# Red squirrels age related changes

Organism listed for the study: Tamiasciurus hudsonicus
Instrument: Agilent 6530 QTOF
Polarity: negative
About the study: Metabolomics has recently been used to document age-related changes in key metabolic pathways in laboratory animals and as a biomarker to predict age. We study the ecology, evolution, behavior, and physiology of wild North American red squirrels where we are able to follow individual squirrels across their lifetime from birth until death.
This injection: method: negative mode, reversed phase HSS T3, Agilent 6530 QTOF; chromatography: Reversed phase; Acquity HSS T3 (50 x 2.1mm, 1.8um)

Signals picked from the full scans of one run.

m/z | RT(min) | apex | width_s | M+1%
751.547 | 25.00 | 5.2e3 | 7 | 35
858.532 | 25.00 | 2.3e3 | 5 | 48
802.566 | 25.01 | 2.0e3 | 7 | -
171.944 | 25.01 | 1.4e3 | 22 | -
842.592 | 25.01 | 2.9e3 | 5 | 54
231.932 | 25.01 | 2.4e3 | 10 | -
599.446 | 25.01 | 1.7e3 | 6 | 44
163.897 | 25.02 | 3.0e3 | 8 | -
362.946 | 25.02 | 2.7e3 | 7 | 33
119.908 | 25.02 | 2.4e3 | 8 | -
173.958 | 25.03 | 4.8e3 | 7 | -
789.612 | 25.03 | 2.5e3 | 5 | -
966.560 | 25.03 | 1.5e3 | 3 | 56
816.563 | 25.03 | 1.4e3 | 5 | -
814.597 | 25.04 | 6.1e3 | 4 | 59
821.571 | 25.06 | 2.3e3 | 6 | -
990.568 | 25.06 | 2.0e3 | 4 | 56
912.555 | 25.06 | 1.7e3 | 6 | 59
726.542 | 25.07 | 3.7e3 | 8 | 49
940.537 | 25.08 | 2.0e3 | 6 | 76
794.562 | 25.08 | 1.6e3 | 6 | -
834.534 | 25.11 | 3.5e3 | 6 | 51
762.557 | 25.11 | 3.3e3 | 5 | 51
674.514 | 25.14 | 1.7e3 | 5 | 27
659.488 | 25.14 | 1.7e3 | 5 | 52
776.558 | 25.15 | 4.5e3 | 5 | 46
916.536 | 25.15 | 2.9e3 | 10 | 66
712.528 | 25.16 | 4.9e3 | 4 | 49
862.553 | 25.16 | 2.0e3 | 12 | -
750.544 | 25.17 | 9.5e3 | 5 | 45
810.528 | 25.17 | 2.4e3 | 5 | 50
834.567 | 25.17 | 1.6e3 | 3 | -
800.624 | 25.18 | 2.5e3 | 6 | 59
853.644 | 25.20 | 5.4e3 | 7 | -
635.489 | 25.20 | 2.9e3 | 4 | 54
147.927 | 25.20 | 1.9e3 | 29 | -
600.513 | 25.21 | 5.3e3 | 5 | 42
625.461 | 25.21 | 3.1e3 | 4 | 42
960.548 | 25.21 | 1.7e3 | 8 | 55
102.944 | 25.21 | 1.4e3 | 6 | -
922.590 | 25.21 | 2.1e3 | 8 | 55
966.565 | 25.22 | 4.0e3 | 11 | 50
888.556 | 25.22 | 3.2e3 | 10 | 56
395.390 | 25.22 | 3.0e3 | 4 | 32
826.592 | 25.22 | 1.5e3 | 7 | 68
948.595 | 25.24 | 4.8e3 | 5 | 53
883.600 | 25.24 | 1.7e3 | 4 | -
792.557 | 25.25 | 3.0e3 | 6 | 58
870.580 | 25.25 | 3.0e3 | 6 | 58
815.624 | 25.25 | 2.1e3 | 6 | -
173.931 | 25.26 | 1.0e4 | 3 | -
764.580 | 25.26 | 6.0e3 | 5 | 42
159.947 | 25.26 | 1.9e3 | 24 | -
788.581 | 25.27 | 7.4e3 | 5 | 52
838.597 | 25.27 | 3.4e3 | 6 | 61
231.931 | 25.28 | 2.7e3 | 48 | -
828.579 | 25.28 | 1.4e3 | 11 | -
348.951 | 25.29 | 2.1e3 | 13 | -
818.591 | 25.30 | 7.6e3 | 6 | 50
700.527 | 25.30 | 3.8e3 | 5 | 51
203.972 | 25.30 | 2.5e3 | 44 | -
886.570 | 25.30 | 2.4e3 | 7 | -
808.563 | 25.30 | 1.6e3 | 6 | 45
218.955 | 25.31 | 3.1e3 | 46 | -
192.928 | 25.31 | 1.8e3 | 11 | -
362.946 | 25.32 | 3.3e3 | 35 | 33
205.840 | 25.33 | 1.6e3 | 7 | -
207.923 | 25.34 | 2.3e3 | 7 | -
864.607 | 25.34 | 1.5e3 | 7 | -
242.943 | 25.34 | 1.4e3 | 30 | -
132.941 | 25.35 | 2.3e3 | 16 | -
352.917 | 25.35 | 1.7e3 | 8 | 30
153.868 | 25.36 | 2.4e3 | 8 | -
862.578 | 25.36 | 2.1e3 | 7 | 63
207.836 | 25.36 | 1.6e3 | 7 | -
164.920 | 25.36 | 1.4e3 | 9 | -
841.632 | 25.36 | 3.7e3 | 8 | 65
842.535 | 25.36 | 3.1e3 | 5 | 62
155.865 | 25.37 | 1.7e3 | 7 | -
180.973 | 25.38 | 1.5e3 | 149 | -
159.946 | 25.39 | 1.9e3 | 25 | -
916.564 | 25.39 | 1.6e3 | 7 | 62
790.597 | 25.40 | 1.1e4 | 6 | 46
982.552 | 25.40 | 1.4e3 | 9 | 57
992.582 | 25.41 | 3.7e3 | 9 | 65
675.476 | 25.41 | 2.4e3 | 5 | 55
780.567 | 25.41 | 1.7e3 | 6 | 64
914.568 | 25.41 | 3.3e3 | 8 | 58
685.506 | 25.41 | 2.9e3 | 4 | 54
134.865 | 25.41 | 1.4e3 | 5 | -
171.944 | 25.41 | 1.4e3 | 12 | -
173.930 | 25.43 | 9.5e3 | 7 | -
826.639 | 25.43 | 3.3e3 | 5 | 60
986.563 | 25.43 | 1.8e3 | 7 | 48
129.936 | 25.44 | 7.8e3 | 78 | -
768.555 | 25.44 | 4.8e3 | 4 | 59
942.556 | 25.44 | 2.8e3 | 11 | 70
702.544 | 25.44 | 1.6e3 | 4 | 37
840.611 | 25.45 | 4.2e3 | 14 | -
880.608 | 25.46 | 8.2e3 | 6 | 51
636.557 | 25.46 | 2.6e3 | 4 | 49
85.947 | 25.46 | 1.4e3 | 25 | -
838.596 | 25.46 | 7.1e3 | 5 | 50
792.567 | 25.46 | 2.2e3 | 2 | -
948.595 | 25.46 | 2.1e3 | 5 | 53
626.527 | 25.46 | 1.9e3 | 4 | 35
906.583 | 25.47 | 1.5e3 | 7 | 74
661.505 | 25.49 | 2.9e3 | 6 | 50
651.475 | 25.50 | 6.4e3 | 5 | 44
871.615 | 25.50 | 4.7e3 | 10 | 55
793.598 | 25.50 | 3.9e3 | 10 | 54
861.556 | 25.50 | 2.7e3 | 26 | -
818.533 | 25.51 | 9.4e3 | 5 | 55
850.476 | 25.51 | 2.1e3 | 5 | 61
883.551 | 25.51 | 1.4e3 | 13 | -
886.525 | 25.51 | 2.9e3 | 5 | -
808.508 | 25.51 | 2.3e3 | 4 | 53
820.554 | 25.51 | 1.6e3 | 5 | -
939.602 | 25.52 | 2.2e3 | 7 | 49
887.545 | 25.52 | 1.9e3 | 3 | -
862.566 | 25.52 | 1.5e3 | 8 | -
602.527 | 25.52 | 1.4e3 | 5 | 46
864.604 | 25.54 | 2.4e3 | 8 | 52
806.593 | 25.55 | 8.2e3 | 6 | 48
852.651 | 25.55 | 2.2e3 | 7 | 67
814.597 | 25.56 | 5.1e3 | 6 | 53
874.580 | 25.56 | 2.2e3 | 7 | 57
882.595 | 25.56 | 1.8e3 | 5 | -
796.563 | 25.56 | 1.7e3 | 4 | 53
883.574 | 25.56 | 1.7e3 | 3 | -
815.599 | 25.56 | 2.6e3 | 7 | -
992.568 | 25.56 | 1.4e3 | 7 | -
862.538 | 25.57 | 2.0e3 | 3 | 46
794.538 | 25.58 | 3.5e3 | 5 | -
153.868 | 25.60 | 3.9e3 | 12 | -
844.611 | 25.60 | 2.7e3 | 7 | 63
597.304 | 25.60 | 2.1e3 | 44 | 43
882.611 | 25.60 | 1.6e3 | 5 | -
155.866 | 25.61 | 2.2e3 | 12 | -
965.619 | 25.61 | 2.7e3 | 11 | 60
601.462 | 25.62 | 3.3e3 | 4 | 39
866.628 | 25.62 | 2.1e3 | 5 | 59
858.605 | 25.62 | 1.6e3 | 7 | -
131.047 | 25.64 | 2.1e3 | 15 | -
821.609 | 25.64 | 2.0e3 | 7 | -
348.948 | 25.65 | 1.5e3 | 14 | -
976.584 | 25.66 | 2.0e3 | 4 | -
102.945 | 25.66 | 1.9e3 | 4 | -
966.606 | 25.66 | 1.6e3 | 5 | -
908.600 | 25.66 | 4.4e3 | 5 | 63
776.560 | 25.67 | 4.8e3 | 6 | 53
959.591 | 25.68 | 1.5e3 | 13 | 68
887.593 | 25.69 | 2.9e3 | 11 | 53
915.591 | 25.69 | 2.7e3 | 11 | 75
897.632 | 25.70 | 8.1e3 | 11 | 58
819.616 | 25.71 | 6.9e3 | 11 | 59
752.561 | 25.71 | 4.5e3 | 5 | 55
171.944 | 25.71 | 1.5e3 | 15 | -
892.567 | 25.72 | 1.7e3 | 8 | 43
822.581 | 25.73 | 1.0e4 | 7 | 47
173.929 | 25.74 | 9.8e3 | 12 | -
744.555 | 25.74 | 5.3e3 | 5 | 46
968.580 | 25.74 | 3.9e3 | 8 | 61
890.572 | 25.74 | 3.6e3 | 8 | -
816.612 | 25.74 | 3.0e3 | 6 | 59
918.556 | 25.75 | 3.4e3 | 7 | 61
882.623 | 25.76 | 9.2e3 | 6 | 58
950.607 | 25.76 | 2.0e3 | 8 | 57
958.555 | 25.76 | 1.5e3 | 5 | -
872.600 | 25.76 | 1.4e3 | 5 | 70
794.569 | 25.77 | 1.6e3 | 6 | -
985.617 | 25.82 | 2.0e3 | 7 | -
913.619 | 25.83 | 4.1e3 | 8 | 56
941.606 | 25.84 | 5.1e3 | 7 | 64
991.635 | 25.84 | 4.7e3 | 8 | 69
159.946 | 25.84 | 2.0e3 | 8 | -
651.477 | 25.84 | 1.5e3 | 6 | 42
866.630 | 25.85 | 2.9e3 | 8 | 53
981.606 | 25.86 | 2.1e3 | 8 | 69
752.560 | 25.90 | 2.1e3 | 7 | 49
776.560 | 25.91 | 1.4e3 | 7 | 62
395.390 | 25.92 | 1.7e3 | 4 | -
627.476 | 25.95 | 1.1e4 | 6 | 41
637.505 | 25.95 | 2.6e3 | 6 | 43
164.921 | 25.97 | 1.6e3 | 4 | -
817.644 | 25.98 | 8.6e3 | 8 | 52
886.630 | 25.98 | 1.6e3 | 7 | -
883.552 | 25.98 | 1.4e3 | 9 | -
848.596 | 25.99 | 2.0e3 | 5 | -
858.623 | 26.01 | 9.4e3 | 7 | 51
885.624 | 26.01 | 3.4e3 | 9 | -
102.941 | 26.01 | 3.1e3 | 13 | -
926.609 | 26.01 | 3.1e3 | 8 | 53
807.614 | 26.01 | 2.1e3 | 8 | -
994.597 | 26.01 | 1.4e3 | 7 | 64
207.923 | 26.01 | 2.6e3 | 40 | -
831.653 | 26.01 | 1.4e3 | 10 | -
883.534 | 26.02 | 1.4e3 | 11 | -
207.837 | 26.03 | 1.8e3 | 35 | -
164.919 | 26.04 | 1.9e3 | 6 | -
